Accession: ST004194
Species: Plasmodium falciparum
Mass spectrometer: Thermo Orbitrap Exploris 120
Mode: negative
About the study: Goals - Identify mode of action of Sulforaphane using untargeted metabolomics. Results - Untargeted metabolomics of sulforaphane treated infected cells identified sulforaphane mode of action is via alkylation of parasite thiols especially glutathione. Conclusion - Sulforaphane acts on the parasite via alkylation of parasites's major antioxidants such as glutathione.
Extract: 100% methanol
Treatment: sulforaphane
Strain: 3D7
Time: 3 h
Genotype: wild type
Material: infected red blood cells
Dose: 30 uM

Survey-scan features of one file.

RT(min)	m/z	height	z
7.34	205.832	7.5e4	-
7.37	185.106	1.4e5	-
7.37	251.059	1.0e5	-
7.37	548.321	7.1e4	-
7.38	426.135	7.8e4	-
7.40	649.410	1.3e5	-
7.41	93.034	1.3e5	-
7.41	134.047	7.1e4	-
7.43	744.555	1.7e5	-
7.43	253.131	6.7e4	-
7.44	411.056	1.0e5	-
7.44	616.339	6.4e4	-
7.46	253.086	1.3e5	-
7.47	789.481	3.7e5	1
7.47	110.976	3.7e5	-
7.47	93.020	7.4e4	-
7.49	579.282	1.1e5	-
7.49	173.093	6.6e4	-
7.49	497.217	6.2e4	-
7.50	547.733	2.6e5	2
7.50	212.835	7.5e4	-
7.52	341.183	1.0e5	-
7.53	259.073	3.9e5	-
7.55	610.321	2.9e5	-
7.56	917.602	4.3e5	-
7.56	515.283	1.3e5	-
7.56	692.436	1.3e5	-
7.56	181.051	7.3e4	-
7.58	267.066	2.6e5	-
7.58	275.047	7.6e4	-
7.59	513.146	1.6e5	-
7.59	377.135	1.1e5	-
7.59	996.669	7.8e4	1
7.61	93.001	7.8e4	-
7.62	918.601	1.3e5	-
7.62	160.061	9.3e4	-
7.64	217.083	1.8e5	-
7.66	237.107	7.9e4	-
7.67	76.715	2.5e5	-
7.67	93.020	6.8e4	-
7.69	251.071	1.6e5	-
7.69	101.734	1.1e5	-
7.69	716.303	7.5e4	-
7.70	455.182	4.0e5	-
7.75	165.041	2.5e5	-
7.78	481.161	1.5e5	-
7.78	170.997	1.3e5	-
7.78	72.588	1.3e5	-
7.78	532.278	6.9e4	-
7.79	450.175	1.5e5	-
7.79	637.349	1.5e5	-
7.79	237.075	9.5e4	-
7.82	689.467	1.2e5	-
7.82	423.093	1.0e5	-
7.82	371.066	6.4e4	-
7.84	531.275	2.5e5	-
7.84	624.337	2.4e5	-
7.84	215.092	6.9e4	-
7.85	175.061	8.1e4	-
7.87	498.176	1.7e5	-
7.87	165.075	1.2e5	-
7.87	143.916	1.0e5	-
7.88	135.031	2.2e5	-
7.88	924.377	2.0e5	-
7.88	686.278	1.5e5	1
7.88	254.067	8.4e4	-
7.88	317.125	7.9e4	-
7.88	693.430	6.3e4	-
7.93	475.212	9.6e4	-
7.94	335.068	3.1e5	-
7.94	499.168	8.1e4	-
7.94	139.007	7.8e4	-
7.96	237.108	1.3e5	-
7.96	372.141	7.2e4	-
7.97	187.042	5.5e5	-
7.97	735.272	2.8e5	1
7.97	103.999	1.7e5	-
7.97	555.224	8.1e4	-
7.97	239.099	7.5e4	-
7.99	247.093	3.7e5	1
7.99	373.130	2.6e5	1
8.00	89.026	2.3e5	-
8.00	186.045	1.4e5	-
8.00	469.196	1.2e5	-
8.00	438.236	1.0e5	-
8.00	93.020	7.3e4	-
8.02	761.459	2.3e5	1
8.02	689.459	1.1e5	-
8.02	529.299	1.0e5	-
8.02	321.053	8.0e4	-
8.03	82.954	5.9e5	-
8.03	84.951	2.3e5	-
8.03	925.380	7.4e4	-
8.05	482.073	1.1e5	-
8.06	102.056	1.5e5	-
8.08	92.022	7.1e4	-
8.11	237.074	2.9e5	-
8.11	95.980	7.9e4	-
8.11	142.051	6.7e4	-
8.11	233.155	6.4e4	-
8.12	191.020	1.3e5	-
8.12	184.062	7.4e4	-
8.16	337.017	3.9e5	-
8.16	237.114	2.2e5	-
8.16	475.167	2.2e5	-
8.17	475.211	2.2e5	-
8.17	237.051	1.3e5	-
8.17	299.259	7.8e4	-
8.19	237.077	4.4e5	-
8.19	212.835	6.8e4	-
8.20	417.199	1.9e5	-
8.20	132.868	1.1e5	-
8.20	764.524	7.2e4	-
8.22	692.427	3.4e5	-
8.22	237.067	2.8e5	-
8.22	237.111	2.8e5	-
8.22	237.117	2.1e5	-
8.23	79.957	3.6e5	-
8.23	237.055	1.7e5	-
8.23	689.388	1.4e5	-
8.23	240.084	1.3e5	-
8.23	326.024	7.8e4	-
8.23	144.067	6.3e4	-
8.25	91.040	4.7e5	-
8.25	237.109	2.6e5	-
8.25	475.211	2.5e5	-
8.25	79.958	2.0e5	-
8.25	329.249	1.1e5	-
8.25	199.145	9.0e4	-
8.25	478.199	8.2e4	-
8.25	678.306	7.0e4	-
8.25	521.203	6.9e4	-
8.25	127.897	6.9e4	-
8.26	253.217	2.3e5	-
8.26	183.103	7.4e4	-
8.28	655.298	1.7e5	-
8.28	479.182	9.9e4	-
8.28	418.203	7.5e4	-
8.29	953.385	2.9e5	-
8.29	185.075	1.2e5	-
8.29	241.092	9.5e4	-
8.29	93.021	8.3e4	-
8.31	125.899	1.9e5	-
8.31	689.462	1.0e5	-
8.32	79.958	1.1e5	-
8.32	93.001	1.1e5	-
8.32	693.431	1.0e5	-
8.32	299.202	8.1e4	-
8.32	847.655	7.8e4	-
8.34	952.391	4.8e5	-
8.34	237.106	3.9e5	-
8.34	125.900	1.6e5	-
8.35	237.104	6.0e5	-
8.35	479.192	1.1e5	-
8.35	464.263	1.1e5	-
8.38	691.424	4.4e5	-
8.38	954.387	1.2e5	-
8.38	103.040	7.7e4	-
8.38	304.236	6.6e4	-
8.40	463.260	4.0e5	-
8.40	744.556	1.6e5	-
8.40	254.221	6.3e4	-
8.41	547.317	5.6e5	-
8.41	165.041	2.4e5	-
8.41	237.070	1.7e5	-
8.43	475.167	1.4e5	-
8.44	689.467	1.2e5	-
8.44	499.100	8.5e4	-
8.46	239.098	1.7e5	-
8.47	91.030	1.5e5	-
8.47	111.020	1.3e5	-
8.47	260.133	1.2e5	-
8.47	143.916	1.1e5	-
8.49	441.166	4.7e5	1
8.49	76.715	2.9e5	-
8.49	155.010	2.1e5	-
8.49	548.321	1.5e5	-
8.49	471.177	1.2e5	-
8.49	611.272	1.2e5	-
8.49	499.168	9.3e4	-
8.49	373.173	8.7e4	-
8.49	258.098	8.7e4	-
8.50	735.272	2.4e5	1
8.50	924.377	1.6e5	1
8.50	505.172	8.5e4	-
8.50	352.064	8.5e4	-
8.50	529.299	6.7e4	-
8.52	335.068	3.3e5	1
8.52	384.145	1.8e5	-
8.52	513.146	1.5e5	-
8.53	544.175	1.4e5	-
8.53	116.035	1.4e5	-
8.53	423.093	1.1e5	-
8.53	173.082	1.0e5	-
8.53	721.204	1.0e5	-
8.53	203.067	1.0e5	-
8.53	524.177	8.1e4	-
8.55	293.049	6.3e4	-
8.56	259.073	4.9e5	-
8.56	592.269	1.5e5	-
8.56	101.734	1.1e5	-
8.56	305.081	9.0e4	-
8.56	512.203	8.9e4	-
8.56	275.047	8.3e4	-
8.56	708.260	6.7e4	-
8.58	74.025	1.6e5	-
8.58	267.073	1.6e5	-
8.58	763.561	7.7e4	-
8.58	243.087	6.2e4	-
8.60	157.051	1.4e5	-
8.60	217.108	1.3e5	-
8.60	534.235	1.2e5	-
8.60	426.135	9.8e4	-
8.60	750.545	6.7e4	-
8.61	411.057	1.7e5	-
8.61	404.155	7.2e4	-
8.63	784.150	2.1e5	1
8.64	758.555	4.3e5	-
8.64	164.035	1.5e5	-
8.64	716.474	8.0e4	-
8.64	199.098	7.0e4	-
8.64	285.134	6.5e4	-
8.66	713.474	5.5e5	-
8.66	296.136	1.1e5	-
8.66	213.186	7.2e4	-
8.67	399.250	2.3e5	1
8.67	598.381	2.0e5	1
8.67	764.525	8.1e4	1
8.67	316.151	7.5e4	-
8.67	761.513	7.1e4	1
8.69	98.025	1.2e5	-
8.69	227.092	8.8e4	-
8.69	957.695	7.1e4	-
8.69	261.138	6.4e4	-
8.70	714.478	2.4e5	-
8.70	717.485	1.6e5	1
8.70	834.530	7.4e4	-
8.72	237.124	3.9e5	1
8.72	116.929	2.9e5	-
8.72	745.543	2.0e5	-
8.72	227.104	8.4e4	-
8.72	766.540	7.8e4	-
8.72	817.512	7.8e4	-
8.73	235.121	1.1e5	-
8.73	353.158	1.0e5	-
8.73	93.020	8.4e4	-
8.73	787.533	8.3e4	-
8.73	201.077	8.2e4	-
8.73	265.148	7.7e4	-
8.75	144.030	6.8e5	1
8.75	126.020	4.0e5	-
8.75	172.070	1.9e5	-
8.75	167.058	1.1e5	-
8.75	759.559	9.1e4	-
8.75	438.171	7.1e4	-
8.75	861.550	7.0e4	1
8.75	283.256	6.3e4	-
8.76	372.222	3.4e5	-
8.76	596.367	2.9e5	1
8.76	377.142	2.1e5	-
8.76	745.513	1.3e5	1
8.76	618.391	8.7e4	-
8.76	140.072	7.9e4	-
8.76	625.409	7.3e4	-
8.76	822.535	6.4e4	-
8.78	233.078	4.3e5	-
8.78	247.119	1.6e5	-
8.78	206.047	1.4e5	-
8.78	864.570	1.3e5	-
8.78	363.120	8.0e4	-
8.78	82.030	7.8e4	-
8.78	503.352	7.4e4	-
8.78	473.311	6.9e4	-
8.79	437.168	3.2e5	-
8.79	127.076	2.2e5	-
8.79	172.958	7.0e4	-
8.79	533.253	6.8e4	-
8.81	187.097	3.5e5	1
8.81	589.328	1.3e5	-
8.81	189.088	7.0e4	-
8.81	812.544	6.7e4	-
8.81	773.486	6.4e4	-
8.82	623.403	6.7e5	1
8.82	663.426	1.2e5	-
8.82	611.402	1.1e5	1
8.82	245.114	1.0e5	-
8.84	715.470	1.9e5	-
8.84	771.568	1.2e5	-
8.84	308.057	1.2e5	-
8.84	82.616	1.1e5	-
8.84	119.035	1.0e5	-
8.84	849.572	8.1e4	1
8.84	732.521	7.8e4	-
8.84	548.312	7.5e4	-
8.84	231.087	6.5e4	-
8.84	81.170	6.4e4	-
8.86	955.689	3.8e5	1
8.86	795.434	1.9e5	1
8.86	81.059	1.8e5	-
8.86	194.906	1.3e5	-
8.86	983.720	1.1e5	-
8.86	836.544	8.2e4	-
8.86	531.255	8.0e4	-
8.86	637.430	6.6e4	-
8.86	567.271	6.2e4	-
8.87	185.093	5.2e5	-
8.87	591.344	3.8e5	1
8.87	969.705	2.2e5	1
8.87	232.083	2.2e5	-
8.87	513.211	1.5e5	-
8.87	445.699	1.4e5	2
8.87	677.443	8.9e4	-
8.87	443.124	6.6e4	-
8.89	148.044	5.1e5	-
8.89	176.002	1.1e5	-
8.90	892.406	2.3e5	1
8.90	423.152	1.3e5	-
8.90	279.099	6.7e4	-
8.93	152.535	5.0e5	-
8.93	721.204	1.9e5	1
8.93	534.197	1.5e5	-
8.93	716.175	1.2e5	-
8.93	426.083	8.8e4	-
8.93	444.210	8.5e4	-
8.93	587.231	6.4e4	-
8.95	483.141	7.0e4	-
8.95	816.259	6.3e4	-
8.96	762.300	7.3e4	-
8.98	507.083	7.6e4	-
8.99	581.082	2.3e5	-
9.02	288.066	1.3e5	-
9.02	191.020	1.3e5	-
9.02	135.541	6.2e4	-
9.04	179.056	1.6e5	-
9.04	483.075	1.0e5	-
9.05	307.075	2.9e5	-
9.05	991.196	1.2e5	1
9.05	254.078	1.1e5	-
9.05	417.163	7.5e4	-
9.05	1005.170	7.1e4	-
9.07	215.104	2.9e5	1
9.07	761.297	2.3e5	-
9.07	258.098	1.2e5	-
9.07	744.556	1.1e5	-
9.07	193.072	6.4e4	-
9.07	93.020	6.2e4	-
9.08	989.199	3.3e5	-
9.10	577.328	5.0e5	1
9.10	306.092	1.0e5	-
9.10	471.065	7.9e4	-
9.11	487.096	2.8e5	1
9.11	107.470	1.3e5	-
9.11	609.103	1.2e5	1
9.11	204.086	9.8e4	-
9.11	228.099	6.4e4	-
9.13	483.123	3.1e5	-
9.13	583.030	2.6e5	1
9.13	306.088	2.2e5	-
9.13	775.312	1.5e5	-
9.13	124.991	1.4e5	-
9.13	506.091	1.0e5	-
9.13	718.305	1.0e5	-
9.13	306.062	8.7e4	-
9.14	306.086	1.7e5	-
9.14	403.556	1.1e5	-
9.16	990.203	1.7e5	-
9.17	808.119	1.2e5	-
9.17	803.496	8.0e4	-
9.19	328.058	3.0e5	1
9.19	790.189	1.0e5	1
9.20	505.087	5.1e5	-
9.20	378.134	1.4e5	-
9.20	449.234	1.4e5	-
9.20	260.089	1.3e5	-
9.20	328.046	9.3e4	-
9.20	93.020	7.4e4	-
9.20	514.357	7.1e4	-
9.20	344.023	6.3e4	-
9.23	344.032	8.3e4	-
9.23	364.118	6.7e4	-
9.26	96.009	1.4e5	-
9.26	716.175	1.2e5	1
9.26	371.066	6.8e4	-
9.28	448.230	6.6e5	-
9.28	462.246	2.4e5	1
9.28	82.278	1.6e5	-
9.28	356.171	1.4e5	1
9.30	273.076	1.1e5	-
9.31	93.020	6.5e4	-
9.33	514.299	1.8e5	-
9.33	514.304	1.7e5	-
9.33	283.078	1.1e5	-
9.33	134.895	6.3e4	-
9.34	467.127	7.2e4	-
9.36	225.099	1.7e5	-
9.36	288.156	1.5e5	-
9.36	514.345	1.3e5	-
9.36	254.067	9.5e4	-
9.37	175.072	1.5e5	-
9.37	168.050	1.0e5	-
